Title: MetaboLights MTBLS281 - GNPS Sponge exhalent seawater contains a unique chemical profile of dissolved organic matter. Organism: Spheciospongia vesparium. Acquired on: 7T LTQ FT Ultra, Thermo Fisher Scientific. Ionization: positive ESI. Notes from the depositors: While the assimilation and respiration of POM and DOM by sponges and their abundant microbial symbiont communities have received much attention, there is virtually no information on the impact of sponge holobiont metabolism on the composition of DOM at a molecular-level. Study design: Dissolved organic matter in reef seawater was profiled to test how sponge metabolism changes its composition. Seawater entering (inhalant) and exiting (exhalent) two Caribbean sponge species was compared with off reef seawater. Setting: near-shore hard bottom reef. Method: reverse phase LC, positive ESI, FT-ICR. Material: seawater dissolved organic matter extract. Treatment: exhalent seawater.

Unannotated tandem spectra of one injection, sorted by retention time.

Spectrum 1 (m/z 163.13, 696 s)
1) 72.941;42
2) 88.944;345
3) 90.956;140
4) 101.062;71
5) 107.000;1000
6) 119.068;57
7) 121.000;266
8) 121.917;70
9) 135.066;204
10) 144.947;284

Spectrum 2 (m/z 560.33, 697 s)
1) 437.274;105
2) 472.448;56
3) 480.327;54
4) 507.084;57
5) 516.272;130
6) 524.302;113
7) 525.264;291
8) 528.149;56
9) 542.222;639
10) 543.131;1000

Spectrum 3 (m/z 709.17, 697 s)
1) 482.529;64
2) 581.381;44
3) 662.934;45
4) 664.404;97
5) 665.181;73
6) 672.829;113
7) 673.818;128
8) 690.199;219
9) 691.126;1000
10) 691.972;164

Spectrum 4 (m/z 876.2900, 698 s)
1) 783.360;127
2) 796.575;105
3) 813.326;101
4) 831.313;249
5) 832.445;209
6) 857.109;139
7) 858.104;1000
8) 858.647;124
9) 859.274;139
10) 867.373;112

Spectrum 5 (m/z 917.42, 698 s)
1) 531.243;185
2) 811.500;168
3) 871.351;187
4) 873.247;304
5) 880.596;421
6) 881.297;239
7) 895.077;174
8) 898.546;404
9) 899.293;1000
10) 900.131;214

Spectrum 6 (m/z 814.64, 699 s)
1) 628.343;88
2) 753.415;109
3) 754.109;68
4) 770.307;264
5) 778.120;90
6) 782.133;166
7) 796.094;1000
8) 797.287;163
9) 802.693;77
10) 805.506;116

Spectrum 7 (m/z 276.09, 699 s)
1) 214.249;99
2) 215.102;205
3) 216.064;162
4) 229.993;131
5) 232.086;137
6) 234.051;84
7) 248.110;94
8) 257.150;114
9) 258.047;1000
10) 258.981;114

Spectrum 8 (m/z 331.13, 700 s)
1) 161.918;39
2) 257.043;67
3) 271.057;50
4) 275.093;148
5) 285.012;165
6) 295.118;40
7) 303.111;203
8) 313.097;1000

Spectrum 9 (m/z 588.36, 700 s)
1) 261.029;164
2) 305.257;113
3) 393.134;112
4) 437.102;140
5) 543.216;340
6) 544.234;96
7) 552.320;119
8) 552.952;78
9) 570.251;1000
10) 571.130;311

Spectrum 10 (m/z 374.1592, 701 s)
1) 233.058;246
2) 300.158;52
3) 318.119;60
4) 321.027;59
5) 328.198;67
6) 338.259;200
7) 339.023;210
8) 355.168;181
9) 356.083;1000
10) 357.066;96

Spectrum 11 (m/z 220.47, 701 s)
1) 174.065;173
2) 174.967;132
3) 176.033;178
4) 176.998;153
5) 178.003;210
6) 179.043;158
7) 191.931;282
8) 193.100;201
9) 202.081;1000
10) 203.017;787

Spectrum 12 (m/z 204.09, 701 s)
1) 125.998;397
2) 137.965;101
3) 143.923;47
4) 158.100;57
5) 160.956;62
6) 161.982;148
7) 167.945;281
8) 176.036;186
9) 185.920;1000
10) 187.098;71

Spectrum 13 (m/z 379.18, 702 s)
1) 315.164;66
2) 319.093;47
3) 333.064;103
4) 334.182;40
5) 335.081;42
6) 343.091;120
7) 347.122;33
8) 360.237;95
9) 361.059;1000
10) 362.068;111

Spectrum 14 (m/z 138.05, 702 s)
1) 68.034;110
2) 96.863;800
3) 109.890;570
4) 119.898;1000
5) 121.028;197
6) 122.952;63

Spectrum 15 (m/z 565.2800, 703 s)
1) 287.137;132
2) 389.077;214
3) 433.207;502
4) 477.271;145
5) 519.135;132
6) 520.280;133
7) 521.157;206
8) 546.361;333
9) 547.107;1000
10) 548.076;346

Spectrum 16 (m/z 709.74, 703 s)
1) 564.362;75
2) 592.986;95
3) 665.320;121
4) 666.247;114
5) 673.124;190
6) 673.670;76
7) 677.172;105
8) 678.376;96
9) 691.152;1000
10) 692.124;783

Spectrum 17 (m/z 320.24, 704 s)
1) 156.066;519
2) 158.112;87
3) 174.110;197
4) 216.113;1000
5) 218.111;207
6) 260.140;659
7) 274.119;61
8) 278.098;800
9) 302.063;741
10) 303.151;83

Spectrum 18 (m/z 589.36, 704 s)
1) 349.133;362
2) 350.196;231
3) 393.147;299
4) 394.126;202
5) 543.158;1000
6) 544.140;669
7) 553.208;207
8) 570.368;231
9) 571.180;892
10) 572.226;294

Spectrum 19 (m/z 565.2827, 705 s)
1) 261.267;166
2) 287.103;163
3) 345.362;215
4) 389.159;660
5) 433.147;395
6) 477.231;271
7) 530.105;154
8) 547.339;216
9) 548.197;1000
10) 549.119;337

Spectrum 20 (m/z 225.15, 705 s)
1) 108.995;119
2) 122.996;83
3) 160.883;56
4) 165.029;191
5) 167.042;551
6) 179.009;100
7) 183.072;150
8) 189.048;127
9) 197.052;93
10) 207.039;1000

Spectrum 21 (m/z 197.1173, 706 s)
1) 128.094;35
2) 135.029;127
3) 136.939;113
4) 139.006;38
5) 151.059;92
6) 154.945;131
7) 160.987;72
8) 165.049;41
9) 168.967;96
10) 178.990;1000

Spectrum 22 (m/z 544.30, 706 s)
1) 305.251;123
2) 349.139;316
3) 350.184;221
4) 393.206;97
5) 394.240;158
6) 508.288;208
7) 509.177;111
8) 525.240;152
9) 526.231;1000
10) 527.114;400

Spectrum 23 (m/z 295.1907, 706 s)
1) 231.112;65
2) 235.214;56
3) 249.139;129
4) 250.236;39
5) 250.993;60
6) 259.096;144
7) 263.000;64
8) 267.124;46
9) 277.049;1000
10) 278.021;84

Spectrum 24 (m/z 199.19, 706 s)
1) 98.928;81
2) 127.909;91
3) 129.155;118
4) 139.032;97
5) 153.202;109
6) 157.047;113
7) 158.035;260
8) 170.964;216
9) 180.993;1000
10) 182.061;156

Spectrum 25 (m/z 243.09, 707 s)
1) 172.008;1000
2) 198.003;857
3) 199.041;69
4) 200.012;882
5) 207.101;70
6) 211.048;94
7) 215.118;89
8) 216.021;99
9) 225.064;632
10) 226.003;417

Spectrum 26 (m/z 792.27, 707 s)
1) 434.494;83
2) 632.292;104
3) 730.320;96
4) 746.025;81
5) 748.107;183
6) 756.393;93
7) 760.221;172
8) 773.166;188
9) 774.148;1000
10) 775.349;175

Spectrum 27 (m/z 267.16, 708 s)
1) 203.063;43
2) 206.910;33
3) 208.933;150
4) 220.928;82
5) 222.979;51
6) 225.126;37
7) 230.991;173
8) 239.214;68
9) 249.106;1000
10) 250.032;148

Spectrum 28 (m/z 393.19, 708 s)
1) 261.077;51
2) 331.166;51
3) 333.124;46
4) 347.064;114
5) 348.045;67
6) 349.298;79
7) 357.115;268
8) 361.192;63
9) 375.115;1000
10) 376.094;132

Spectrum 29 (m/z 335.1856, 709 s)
1) 261.165;69
2) 271.080;46
3) 273.133;55
4) 275.124;40
5) 289.110;122
6) 290.133;44
7) 291.029;66
8) 299.132;149
9) 317.026;1000
10) 318.155;83

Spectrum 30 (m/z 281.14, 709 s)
1) 219.233;68
2) 220.929;132
3) 235.234;225
4) 236.158;59
5) 245.096;146
6) 249.026;95
7) 253.098;60
8) 262.196;72
9) 263.013;1000
10) 264.175;84
